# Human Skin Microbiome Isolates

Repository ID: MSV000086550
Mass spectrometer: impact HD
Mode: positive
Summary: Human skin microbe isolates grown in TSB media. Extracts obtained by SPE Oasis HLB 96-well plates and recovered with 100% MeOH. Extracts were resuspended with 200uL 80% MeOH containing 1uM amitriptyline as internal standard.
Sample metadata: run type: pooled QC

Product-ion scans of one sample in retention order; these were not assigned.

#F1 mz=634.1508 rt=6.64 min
223.045 13
227.024 11
285.993 9
286.994 10
300.050 8
301.046 14
355.060 8
357.055 13
358.058 8
634.151 100

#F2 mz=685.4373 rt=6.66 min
685.437 100

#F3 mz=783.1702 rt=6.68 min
124.058 9
223.045 6
299.048 8
355.059 12
356.061 7
357.056 10
495.267 6
551.322 9
607.390 7
783.170 100

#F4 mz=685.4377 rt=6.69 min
685.437 100

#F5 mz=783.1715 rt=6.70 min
122.069 5
124.059 8
299.049 5
301.048 5
355.058 10
356.062 6
357.061 8
551.325 11
607.390 9
783.170 100

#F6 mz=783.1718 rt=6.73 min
122.068 8
124.059 22
194.981 10
356.063 8
357.057 9
495.264 14
551.325 17
607.390 11
663.457 15
783.170 100

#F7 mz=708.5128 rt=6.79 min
439.202 19
495.263 100
496.267 45
551.326 86
552.330 49
607.390 90
608.394 39
609.397 13
663.454 56
664.458 24

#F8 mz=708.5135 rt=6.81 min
439.196 12
495.263 98
496.268 17
551.326 93
552.329 44
607.391 100
608.397 38
609.393 11
663.454 65
664.458 31

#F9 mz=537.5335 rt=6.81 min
281.283 15
282.266 100
283.270 21
284.274 3
299.292 16

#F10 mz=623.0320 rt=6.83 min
331.943 11
393.964 22
413.970 14
415.965 13
455.981 19
475.989 19
477.985 35
540.004 95
558.014 31
623.031 100

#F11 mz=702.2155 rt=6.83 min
223.045 45
225.026 20
284.995 30
299.049 50
355.060 100
356.061 35
357.059 18
359.019 46
371.092 26
429.082 20

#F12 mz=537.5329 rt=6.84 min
281.281 14
282.266 100
283.270 20
299.292 17

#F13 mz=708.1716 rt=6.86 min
223.045 5
299.049 5
300.051 4
301.048 6
355.060 6
356.062 8
357.058 12
358.059 8
361.018 6
708.172 100

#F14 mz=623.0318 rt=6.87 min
331.942 12
393.963 22
413.970 14
415.966 12
455.983 19
475.989 20
477.984 39
540.003 100
558.016 31
623.032 98

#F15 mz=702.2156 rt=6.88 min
223.046 44
225.025 21
284.996 35
299.049 53
355.060 100
356.061 37
357.059 18
359.019 46
371.092 20
429.083 21

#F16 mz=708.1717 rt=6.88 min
223.045 5
299.050 5
300.050 5
301.047 6
355.060 7
356.061 9
357.058 14
358.059 9
361.017 6
708.171 100

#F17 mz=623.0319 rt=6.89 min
393.963 24
413.971 14
415.965 15
455.982 19
475.988 25
477.985 38
540.004 100
541.006 12
558.015 33
623.031 98

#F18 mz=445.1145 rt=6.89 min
73.011 30
149.020 58
167.032 65
225.025 76
324.975 20
341.008 39
342.989 26
359.019 100
360.019 32
361.017 21

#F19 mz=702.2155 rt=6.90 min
223.046 45
225.026 22
284.996 36
299.049 56
355.060 100
356.061 35
357.058 19
359.019 47
371.092 20
429.082 20

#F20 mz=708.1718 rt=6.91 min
223.046 5
299.049 5
300.050 4
301.047 5
355.060 5
356.061 8
357.058 12
358.058 7
361.017 5
708.171 100

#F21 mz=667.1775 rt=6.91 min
167.032 21
225.025 30
239.078 27
341.008 34
355.060 25
359.019 100
360.019 33
495.263 29
496.266 33
552.330 22

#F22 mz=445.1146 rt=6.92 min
73.012 29
147.041 33
149.020 61
167.032 67
225.025 80
324.976 20
341.008 35
342.988 25
359.019 100
360.019 29

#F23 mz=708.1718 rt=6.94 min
223.045 5
299.051 6
300.050 5
301.046 6
355.060 7
356.060 9
357.058 15
358.059 9
361.017 8
708.171 100

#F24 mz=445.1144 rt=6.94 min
73.012 26
147.041 26
149.019 69
167.033 53
225.024 63
324.975 18
341.006 39
342.991 26
359.019 100
360.019 31

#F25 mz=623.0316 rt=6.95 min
331.942 11
393.963 21
413.969 12
415.966 13
455.982 16
475.989 20
477.985 37
540.003 97
558.014 31
623.032 100

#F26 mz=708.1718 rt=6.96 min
301.047 8
355.059 10
356.061 11
357.058 18
358.058 11
361.017 8
495.263 10
551.327 12
607.389 10
708.171 100

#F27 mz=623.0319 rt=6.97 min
331.942 13
393.963 20
413.970 16
415.965 13
455.983 19
475.989 19
477.984 36
540.003 100
558.016 31
623.031 97

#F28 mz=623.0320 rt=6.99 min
331.943 14
393.963 23
413.969 17
415.965 14
455.983 21
475.990 24
477.985 35
540.004 100
558.015 31
623.032 92

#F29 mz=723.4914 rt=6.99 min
495.262 28
496.266 8
551.326 22
552.329 10
607.391 17
608.393 7
663.453 11
685.437 100
686.440 31
687.445 5

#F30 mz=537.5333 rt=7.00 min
281.281 17
282.265 100
283.269 22
299.292 16
300.294 4

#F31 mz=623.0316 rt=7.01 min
331.943 13
393.963 24
413.970 15
415.966 14
455.982 21
475.990 24
477.985 37
540.004 100
558.015 35
623.031 99

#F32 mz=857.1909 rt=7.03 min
223.046 10
299.050 4
355.061 11
356.061 11
357.059 9
429.078 5
430.084 4
431.080 5
685.434 6
857.190 100

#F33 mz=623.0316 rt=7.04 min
331.943 12
393.963 25
413.971 15
415.966 14
455.982 19
475.989 23
477.985 39
540.004 100
558.015 33
623.031 90

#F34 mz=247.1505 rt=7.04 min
83.027 5
98.028 4
107.030 12
120.053 7
124.058 100
125.060 5
148.062 33
154.049 6
165.091 7

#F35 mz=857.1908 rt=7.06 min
223.046 6
299.051 8
355.060 12
356.063 13
357.059 14
551.328 5
685.439 10
686.439 7
855.228 6
857.190 100

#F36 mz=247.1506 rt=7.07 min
83.027 7
98.028 4
107.030 11
120.052 8
124.059 100
125.063 4
148.062 24
165.091 5
189.091 3

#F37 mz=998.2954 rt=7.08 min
284.997 18
299.049 38
355.061 100
356.062 36
357.059 18
359.019 33
371.092 44
429.082 37
430.084 19
445.112 16

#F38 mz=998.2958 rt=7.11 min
223.046 18
299.049 32
355.061 100
356.061 35
357.058 16
359.019 34
371.092 46
372.093 15
429.082 33
430.084 15

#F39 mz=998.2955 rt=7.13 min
284.995 15
299.050 36
355.060 100
356.061 41
357.058 19
359.019 47
371.092 48
372.092 17
429.082 38
445.114 17

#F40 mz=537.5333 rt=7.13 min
281.282 16
282.266 100
283.268 20
284.270 3
299.293 16
300.297 5

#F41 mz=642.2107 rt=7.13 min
223.045 19
225.024 23
237.062 91
238.065 20
284.997 40
299.049 54
355.061 100
356.060 35
357.058 27
359.020 31

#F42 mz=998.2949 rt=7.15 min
223.045 15
284.997 15
299.049 31
355.061 100
356.061 29
357.059 18
359.020 36
371.092 37
429.082 36
430.082 14

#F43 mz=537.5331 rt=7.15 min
281.281 16
282.265 100
283.269 22
299.292 15
300.296 4

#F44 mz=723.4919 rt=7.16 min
439.198 6
495.262 30
496.265 9
551.326 32
552.332 11
607.390 24
608.393 9
663.452 14
685.437 100
686.442 32

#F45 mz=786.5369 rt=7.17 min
105.040 10
124.059 43
495.263 20
551.326 21
607.388 29
608.391 11
663.454 14
664.459 9
783.190 100
784.189 70

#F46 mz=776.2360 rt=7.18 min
223.046 32
281.037 14
284.997 25
299.049 48
355.060 100
356.061 35
357.058 20
359.019 40
371.092 29
429.083 19

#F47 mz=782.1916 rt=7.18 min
223.046 13
299.050 15
300.049 13
301.049 14
355.060 24
356.061 28
357.059 34
358.059 17
361.017 17
782.192 100

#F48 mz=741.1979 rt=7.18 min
149.020 27
167.032 29
225.025 22
239.078 29
281.037 27
299.049 100
300.050 25
355.061 20
359.020 54
415.030 23

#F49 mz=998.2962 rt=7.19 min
284.995 16
299.050 34
355.060 100
356.061 36
357.058 20
359.020 35
371.093 39
372.092 19
429.082 32
445.115 13

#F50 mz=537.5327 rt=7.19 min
281.282 15
282.266 100
283.268 21
284.996 4
299.293 19
300.298 4
355.061 4
363.165 3

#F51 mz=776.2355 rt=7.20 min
223.046 33
225.025 15
284.996 28
299.049 51
355.060 100
356.061 36
357.058 20
359.019 39
371.092 25
429.083 20

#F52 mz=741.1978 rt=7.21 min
149.020 31
167.033 31
225.025 23
239.078 25
281.037 31
299.049 100
300.050 27
355.060 18
359.019 51
415.029 24

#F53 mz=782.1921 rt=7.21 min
223.046 11
299.051 15
300.051 10
301.047 15
355.061 20
356.061 20
357.059 30
358.059 14
361.019 13
782.192 100

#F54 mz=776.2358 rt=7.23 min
223.046 31
281.037 16
284.996 27
299.049 49
355.060 100
356.061 36
357.058 20
359.019 42
371.092 27
429.082 19

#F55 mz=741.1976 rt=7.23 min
149.020 31
167.033 31
225.025 23
239.079 29
281.038 34
299.049 100
300.050 27
355.060 19
359.019 50
415.030 25

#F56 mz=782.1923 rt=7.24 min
223.046 9
299.050 13
300.050 9
301.048 11
355.060 17
356.061 19
357.058 27
358.059 13
361.017 11
782.192 100

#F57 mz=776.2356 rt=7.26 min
223.046 31
281.037 16
284.996 27
299.049 49
355.060 100
356.061 36
357.059 20
359.019 40
371.092 27
429.083 20

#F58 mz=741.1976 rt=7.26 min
149.020 30
167.032 33
225.025 22
239.078 29
281.037 31
299.049 100
300.050 27
355.060 18
359.019 50
415.030 22

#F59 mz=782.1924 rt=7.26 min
223.046 9
299.050 13
300.050 9
301.048 11
355.061 18
356.061 18
357.058 24
358.059 13
361.018 10
782.191 100

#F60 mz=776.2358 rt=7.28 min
223.046 31
281.037 15
284.996 27
299.049 48
355.060 100
356.061 36
357.058 20
359.019 42
371.092 26
429.082 19

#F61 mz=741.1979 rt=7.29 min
149.020 30
167.032 29
225.025 21
239.078 28
281.037 31
299.049 100
300.050 26
355.060 18
359.019 52
415.030 23

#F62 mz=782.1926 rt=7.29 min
223.046 9
299.050 13
300.050 9
301.048 13
355.060 20
356.061 20
357.058 31
358.059 14
361.017 12
782.191 100

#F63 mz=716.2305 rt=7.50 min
223.045 27
237.062 93
238.063 26
284.996 41
299.049 53
355.060 100
356.061 47
359.019 72
371.092 23
429.080 26

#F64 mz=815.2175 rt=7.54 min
149.019 18
167.033 22
225.025 19
239.078 45
281.038 21
284.996 25
299.049 69
355.060 100
356.062 34
359.018 29

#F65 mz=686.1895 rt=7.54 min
223.045 26
225.026 28
239.078 30
299.049 37
355.060 100
359.017 89
360.022 21
429.083 88
430.080 24
431.079 26

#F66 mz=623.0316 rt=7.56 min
331.943 11
393.963 20
413.971 14
415.966 13
455.981 17
475.988 20
477.985 35
540.003 91
558.015 30
623.031 100

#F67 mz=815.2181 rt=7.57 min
149.021 19
167.032 22
221.066 18
239.079 36
284.996 27
299.049 69
355.061 100
356.061 31
357.059 17
359.019 31

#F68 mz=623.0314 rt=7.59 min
331.942 10
393.963 22
413.970 14
415.966 13
455.982 18
475.988 22
477.984 37
540.004 100
558.014 31
623.031 87

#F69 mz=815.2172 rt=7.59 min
149.019 25
167.032 22
221.066 21
225.025 22
239.078 49
284.996 23
299.049 71
355.061 100
356.061 38
359.018 33

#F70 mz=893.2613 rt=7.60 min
223.046 17
239.078 14
284.997 17
299.049 35
355.061 100
356.061 35
357.059 19
359.020 39
371.092 23
429.082 23

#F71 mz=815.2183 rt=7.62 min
149.020 24
167.032 23
225.025 20
239.078 45
284.997 29
299.049 70
355.060 100
356.061 34
357.058 22
359.019 28

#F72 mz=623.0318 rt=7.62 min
331.943 14
393.964 23
413.970 16
415.966 13
455.983 17
475.989 21
477.985 35
540.003 93
558.015 34
623.032 100

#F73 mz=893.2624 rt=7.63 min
223.046 17
239.079 14
284.996 15
299.049 36
355.060 100
356.060 37
357.058 18
359.019 35
371.092 22
429.083 22

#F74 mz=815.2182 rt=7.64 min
149.020 22
167.032 22
225.025 22
239.078 52
284.996 29
299.049 76
355.060 100
356.061 44
357.058 23
359.019 28

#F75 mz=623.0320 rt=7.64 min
331.943 12
393.962 23
413.970 16
415.966 16
455.982 19
475.989 22
477.985 40
540.003 99
558.014 31
623.031 100

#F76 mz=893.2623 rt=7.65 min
223.045 16
239.077 14
284.997 13
299.049 30
355.061 100
356.061 37
357.058 19
359.019 35
371.092 21
429.081 22

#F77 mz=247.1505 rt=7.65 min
83.027 4
107.029 7
120.052 8
124.059 100
125.062 11
148.062 24
154.049 3
165.090 5
189.091 3

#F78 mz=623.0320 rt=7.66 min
331.943 13
393.964 24
413.971 15
415.966 14
455.982 21
475.989 26
477.985 39
540.004 100
558.015 33
623.031 90

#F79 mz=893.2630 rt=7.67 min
223.046 18
239.078 15
284.996 16
299.050 39
355.060 100
356.062 40
357.058 19
359.019 35
371.092 23
429.083 24

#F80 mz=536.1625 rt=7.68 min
149.020 26
167.033 30
281.037 34
282.264 18
299.048 100
300.050 32
301.049 18
344.968 19
359.017 14
415.031 17

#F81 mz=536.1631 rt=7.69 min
147.040 14
149.020 28
167.032 26
281.037 32
282.265 14
299.049 100
300.049 28
301.047 12
344.967 20
415.028 17

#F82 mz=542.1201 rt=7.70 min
150.018 4
256.248 4
283.033 4
299.050 4
300.052 4
301.046 7
302.044 8
346.962 4
347.965 4
542.120 100

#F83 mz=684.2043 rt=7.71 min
221.067 29
225.025 24
239.078 37
299.050 25
355.060 52
359.018 100
360.020 36
429.082 54
513.254 32
647.367 23

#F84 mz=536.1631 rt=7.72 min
147.040 13
149.020 29
167.033 36
281.037 35
299.049 100
300.050 28
301.046 12
344.968 21
359.017 12
415.030 18

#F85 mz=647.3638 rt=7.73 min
587.548 3
647.364 100

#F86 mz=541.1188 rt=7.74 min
147.041 3
149.019 4
283.033 4
299.048 7
300.049 7
301.046 13
302.047 4
346.966 4
417.026 3
541.118 100

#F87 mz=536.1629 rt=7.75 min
147.040 12
149.020 27
167.032 25
281.037 32
299.049 100
300.050 29
301.047 14
344.967 19
359.020 11
415.030 17

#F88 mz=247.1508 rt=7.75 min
83.027 4
107.029 7
120.052 7
124.059 100
125.064 7
148.061 25
165.091 12

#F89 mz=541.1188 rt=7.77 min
149.018 4
167.033 5
281.038 3
283.036 3
299.049 11
300.050 7
301.047 12
346.964 4
417.030 3
541.118 100

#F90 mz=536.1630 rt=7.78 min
147.040 10
149.020 27
167.033 30
281.037 33
299.049 100
300.051 30
301.048 17
344.968 18
359.020 10
415.030 18

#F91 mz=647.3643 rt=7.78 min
587.551 3
608.421 2
645.332 3
645.456 3
647.362 100

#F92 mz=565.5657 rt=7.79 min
281.283 13
282.266 100
283.269 18
299.293 22
300.298 3
309.316 14
310.299 98
311.303 23
327.325 18

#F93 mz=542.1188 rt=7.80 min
149.019 2
167.033 3
169.030 4
282.039 3
283.036 4
299.055 2
300.053 6
301.046 6
302.048 7
542.118 100

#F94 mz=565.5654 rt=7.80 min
281.283 15
282.266 99
283.269 22
284.275 5
299.294 23
309.314 14
310.299 100
311.301 27
327.326 18
565.562 6

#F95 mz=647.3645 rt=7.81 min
196.973 2
587.562 5
608.419 5
609.429 3
647.364 100

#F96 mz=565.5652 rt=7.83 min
281.282 19
282.265 100
283.269 25
299.293 21
300.295 5
309.315 18
310.299 96
311.301 25
327.324 14
565.569 5

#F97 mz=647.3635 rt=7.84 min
474.318 5
608.423 27
609.433 10
644.639 6
647.362 100

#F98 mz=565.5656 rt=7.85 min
281.283 16
282.266 98
283.268 22
299.293 20
300.297 5
309.315 16
310.298 100
311.303 23
327.327 18
565.563 6

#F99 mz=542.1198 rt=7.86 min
149.021 7
256.252 23
283.034 10
284.280 10
300.049 11
301.048 14
311.283 22
371.154 9
540.528 17
542.116 100

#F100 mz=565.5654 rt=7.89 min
281.282 15
282.265 100
283.269 18
299.293 19
309.314 12
310.299 86
311.302 23
327.326 18
328.328 6
565.564 5
